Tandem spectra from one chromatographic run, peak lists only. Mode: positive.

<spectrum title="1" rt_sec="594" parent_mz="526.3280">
<mzs>101.0541 109.0648 121.0635 130.0628 133.0800 243.0909 283.1715 284.1380 285.1410 286.1575 295.1436 327.1903 341.0228 368.1656 371.2362 415.2586 496.1878 524.1860</mzs>
<intensities>21 17 19 80 37 23 24 20 34 100 15 17 16 16 27 31 15 34</intensities>
</spectrum>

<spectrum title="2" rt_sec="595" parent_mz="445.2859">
<mzs>98.0903 103.0468 130.0572 133.0844 260.2482 265.1551 283.1609 296.1150 299.1285 309.1919 327.1975 353.2286 369.1841 371.2264 428.1296 428.3192 443.1583 443.2946</mzs>
<intensities>19 14 15 100 19 15 20 14 13 21 14 24 12 23 14 12 18 24</intensities>
</spectrum>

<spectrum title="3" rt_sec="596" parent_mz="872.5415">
<mzs>284.0752 285.1618 298.1020 349.1475 365.1965 410.2362 480.1551 481.2296 503.1483 511.0044 527.1615 548.2726 570.2581 584.3936 628.0977 712.2916 714.3493 831.3691</mzs>
<intensities>69 69 93 67 100 80 69 71 71 73 87 84 73 69 91 80 100 69</intensities>
</spectrum>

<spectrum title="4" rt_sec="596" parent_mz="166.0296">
<mzs>94.0410 94.9935 96.0480 101.0368 104.0549 105.0740 107.0209 107.0834 111.0191 118.0668 121.0153 123.0018 123.1437 135.1075 136.0199 137.0941</mzs>
<intensities>36 100 50 43 51 55 7 53 44 43 46 42 30 46 42 45</intensities>
</spectrum>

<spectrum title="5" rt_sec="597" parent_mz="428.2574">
<mzs>98.0911 106.0597 121.0700 123.0683 265.0944 282.1186 283.1318 293.1180 295.0970 297.1392 344.2124 386.1334 409.1285 410.1747 411.1572 411.2423 412.1671 426.2815</mzs>
<intensities>25 22 20 23 35 36 29 21 30 29 22 21 34 20 26 21 24 100</intensities>
</spectrum>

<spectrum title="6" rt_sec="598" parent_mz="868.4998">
<mzs>111.0363 133.0829 267.1073 277.0587 285.1233 322.9748 390.2203 418.1700 494.1398 501.2083 523.0690 528.2223 529.2523 563.4125 629.1819 681.2695 709.0607 855.5126</mzs>
<intensities>35 34 28 28 33 40 34 36 35 40 31 30 37 30 32 30 35 100</intensities>
</spectrum>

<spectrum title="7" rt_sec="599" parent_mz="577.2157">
<mzs>98.0906 295.1036 378.3006 380.3242 381.3339 396.3177 414.3448 415.3441 416.3451 447.1235 449.1462 474.1725 559.2181 560.1721 574.3307 575.2398 575.3639 577.2094</mzs>
<intensities>19 6 6 20 8 6 11 11 5 8 5 6 5 6 5 6 11 100</intensities>
</spectrum>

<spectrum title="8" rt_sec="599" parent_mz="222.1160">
<mzs>91.0522 103.0513 104.0510 106.0601 107.0483 109.0123 110.0625 113.0347 118.0663 119.0822 121.0613 122.0679 124.0745 128.0609 132.0607 142.0636 179.1585 192.0649</mzs>
<intensities>30 100 12 12 10 10 10 20 18 12 77 21 19 11 15 10 11 10</intensities>
</spectrum>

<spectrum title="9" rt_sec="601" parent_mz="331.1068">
<mzs>98.0903 103.0527 115.0534 116.0518 117.0602 130.0651 131.0679 145.0536 158.0597 159.0642 273.1044 286.1870 303.1145 313.1429 314.1907 315.1031 329.1761 331.1077</mzs>
<intensities>1 2 1 1 1 23 3 1 6 1 1 1 1 1 2 2 1 100</intensities>
</spectrum>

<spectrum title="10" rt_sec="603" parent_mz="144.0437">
<mzs>72.0217 91.0482 106.0630 112.0163 113.0268 114.0357 115.0192 117.0512 118.0623 128.0531</mzs>
<intensities>5 37 23 20 38 27 19 44 100 22</intensities>
</spectrum>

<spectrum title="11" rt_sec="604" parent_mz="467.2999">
<mzs>89.0555 115.0755 131.0701 133.0834 265.1488 283.1815 284.1619 285.1385 287.1270 289.1053 296.0699 305.1145 309.1814 353.2156 397.2501 415.2426 441.2675 465.2366</mzs>
<intensities>22 13 18 100 17 12 15 11 10 11 11 12 14 19 19 11 11 28</intensities>
</spectrum>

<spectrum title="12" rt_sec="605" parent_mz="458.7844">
<mzs>130.0608 133.0871 260.2453 276.0680 278.1253 283.1438 284.1089 285.1234 286.0941 294.1127 316.1145 327.1911 396.2025 398.3398 440.1888 442.1274 456.2196 457.1673</mzs>
<intensities>21 36 21 21 27 27 61 28 23 21 23 21 25 21 25 27 65 100</intensities>
</spectrum>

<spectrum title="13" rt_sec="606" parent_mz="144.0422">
<mzs>91.0482 92.0486 99.0279 112.0118 112.9401 113.0279 113.1523 118.0564 118.9806 126.0490 128.0366 144.0413</mzs>
<intensities>36 15 24 16 9 100 11 51 9 34 24 29</intensities>
</spectrum>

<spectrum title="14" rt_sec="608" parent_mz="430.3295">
<mzs>98.0926 99.0963 260.2355 412.3237 414.1063 428.1313 428.3139 430.3305</mzs>
<intensities>10 1 2 1 1 1 4 100</intensities>
</spectrum>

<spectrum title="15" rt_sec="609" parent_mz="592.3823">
<mzs>98.0924 130.0645 271.1181 277.0942 302.2384 303.1579 329.1005 336.1062 396.3271 412.3046 428.3410 430.3301 557.2133 560.3989 561.3871 574.3652 590.4007 592.3827</mzs>
<intensities>4 1 1 2 2 1 1 1 1 1 1 2 1 1 3 1 32 100</intensities>
</spectrum>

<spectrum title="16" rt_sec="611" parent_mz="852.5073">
<mzs>110.0690 293.1298 294.1174 311.1545 324.1819 329.0973 340.1173 388.1811 396.3340 397.1220 415.1750 438.1651 474.2430 542.1162 582.1388 600.0684 835.8057 852.5095</mzs>
<intensities>45 33 46 35 64 52 32 36 42 64 36 33 49 39 50 36 34 100</intensities>
</spectrum>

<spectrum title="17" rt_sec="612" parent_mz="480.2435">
<mzs>91.0515 114.0883 119.0487 130.0766 147.0449 272.1013 280.1086 284.0994 286.0914 302.1205 316.1992 334.2120 335.2129 430.1621 460.0914 461.1689 464.3510 478.1962</mzs>
<intensities>7 9 15 6 15 6 7 6 6 7 19 100 34 7 6 7 6 11</intensities>
</spectrum>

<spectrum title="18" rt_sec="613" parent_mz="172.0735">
<mzs>89.0356 91.0575 92.0590 101.0395 102.0435 103.0464 104.0525 113.0211 115.0503 116.0577 117.0611 127.0515 128.0460 129.0538 130.0694 144.0855 145.0800 146.0572</mzs>
<intensities>7 10 9 8 100 100 16 7 38 15 11 9 30 75 17 11 11 10</intensities>
</spectrum>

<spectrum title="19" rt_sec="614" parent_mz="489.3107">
<mzs>89.0535 117.0957 121.0726 131.0647 133.0847 261.1140 263.0903 283.1660 307.1780 309.1993 328.1821 329.1017 353.2218 371.2309 397.2392 456.3095 474.3087 487.2067</mzs>
<intensities>16 16 12 20 100 12 12 17 12 15 15 12 21 20 22 19 18 28</intensities>
</spectrum>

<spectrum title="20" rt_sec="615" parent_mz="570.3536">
<mzs>95.0051 137.0418 142.0207 275.0891 283.1788 289.1067 305.1306 337.1353 340.9847 347.1504 360.1104 365.2211 367.1385 412.3232 424.1715 425.1320 492.2306 568.1990</mzs>
<intensities>57 48 48 67 48 61 50 62 48 66 49 49 54 71 55 50 49 100</intensities>
</spectrum>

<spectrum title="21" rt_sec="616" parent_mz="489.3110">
<mzs>96.0443 133.0829 177.1182 280.0971 309.1872 313.0832 327.1837 328.2066 353.2131 355.2194 359.1753 369.1478 371.2301 397.2461 459.2716 469.1736 487.2106 487.3935</mzs>
<intensities>22 100 24 20 23 20 36 24 41 22 38 23 22 25 24 22 53 21</intensities>
</spectrum>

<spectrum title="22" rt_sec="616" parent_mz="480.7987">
<mzs>108.0465 130.0581 133.0841 275.0906 311.1426 319.1236 321.1129 334.2146 335.2159 347.0819 351.1217 355.1373 386.1963 421.0833 445.1293 462.2094 478.2383 479.2433</mzs>
<intensities>25 41 47 27 29 25 30 100 34 26 25 41 31 24 29 30 58 71</intensities>
</spectrum>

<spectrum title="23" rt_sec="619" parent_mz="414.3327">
<mzs>95.0884 98.0928 99.0972 103.0513 107.0711 109.0950 121.0565 270.0995 275.1169 284.0993 329.1032 339.2858 381.1145 396.2890 398.2964 412.1622 412.3167 414.3337</mzs>
<intensities>1 12 1 1 1 1 1 1 1 1 1 1 1 1 1 2 23 100</intensities>
</spectrum>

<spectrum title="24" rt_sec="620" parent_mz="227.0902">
<mzs>86.0563 91.0512 95.0427 103.0502 104.0316 114.0887 115.0532 115.1014 119.0457 128.0473 129.0741 130.0620 131.0507 140.0488 155.0594 156.0634 179.0508 227.0934</mzs>
<intensities>61 20 12 55 12 100 22 13 19 40 16 39 13 23 25 46 13 10</intensities>
</spectrum>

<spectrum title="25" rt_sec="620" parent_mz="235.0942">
<mzs>91.0480 92.0480 93.0408 104.0500 105.0782 115.0527 117.0523 119.0492 133.9990 140.0501 142.0718 143.0669 161.0681 167.0873 168.0707 198.0663 205.0734 206.0963</mzs>
<intensities>12 16 10 10 10 60 13 10 11 100 11 9 9 11 28 9 20 15</intensities>
</spectrum>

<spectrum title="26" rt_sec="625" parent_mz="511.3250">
<mzs>109.0651 133.0834 282.1395 283.1705 301.1154 309.1810 310.1010 319.1031 362.1985 371.2327 394.2995 397.2288 413.1581 424.1548 465.1619 469.1638 477.2675 509.1725</mzs>
<intensities>12 82 13 17 17 12 12 11 11 17 13 17 11 11 11 12 12 100</intensities>
</spectrum>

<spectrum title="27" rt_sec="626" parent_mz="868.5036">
<mzs>268.1762 289.1390 303.0747 390.0648 396.1406 446.1997 448.1502 456.1230 457.1830 501.1698 502.0903 508.1767 516.0154 590.1699 590.3668 592.2252 754.2778 852.2591</mzs>
<intensities>54 62 56 55 53 59 58 54 56 50 62 100 53 51 79 53 53 58</intensities>
</spectrum>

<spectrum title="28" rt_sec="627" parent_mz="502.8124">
<mzs>119.0713 133.0867 279.1330 285.1334 287.1311 291.1142 293.1346 310.1454 341.1526 350.1196 358.1021 375.1902 414.3338 450.1961 451.2057 455.1790 500.1812 501.2222</mzs>
<intensities>22 24 23 59 23 28 32 37 26 35 45 28 34 28 50 32 100 83</intensities>
</spectrum>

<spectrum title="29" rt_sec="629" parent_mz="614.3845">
<mzs>293.1069 309.1913 327.1848 333.1324 334.0962 338.1006 353.2053 371.1617 388.1180 391.2665 415.2396 467.0534 504.3168 504.5445 564.1829 594.2491 611.2770 612.2324</mzs>
<intensities>62 70 49 52 64 53 69 100 47 44 65 60 49 55 46 46 47 64</intensities>
</spectrum>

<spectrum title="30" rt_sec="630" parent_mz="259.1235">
<mzs>91.0506 103.0504 104.0485 115.0560 117.0545 121.0616 127.0524 128.0503 145.0628 146.0575 153.0569 154.0652 155.0613 181.0795 255.0854 256.0955 257.1066 259.1239</mzs>
<intensities>4 1 1 3 1 1 3 2 1 1 1 15 5 1 1 1 1 100</intensities>
</spectrum>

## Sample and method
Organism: Bacteria (unidentified marine isolate)
Instrument: micrOTOF-Q II
Study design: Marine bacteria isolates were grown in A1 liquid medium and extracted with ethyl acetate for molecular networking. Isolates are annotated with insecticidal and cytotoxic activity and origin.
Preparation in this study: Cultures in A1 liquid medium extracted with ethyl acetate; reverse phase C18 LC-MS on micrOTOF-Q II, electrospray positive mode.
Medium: A1 liquid medium
Material: bacterial culture extract
Method: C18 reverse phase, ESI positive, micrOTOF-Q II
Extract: ethyl acetate
Insecticidal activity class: C
Dataset: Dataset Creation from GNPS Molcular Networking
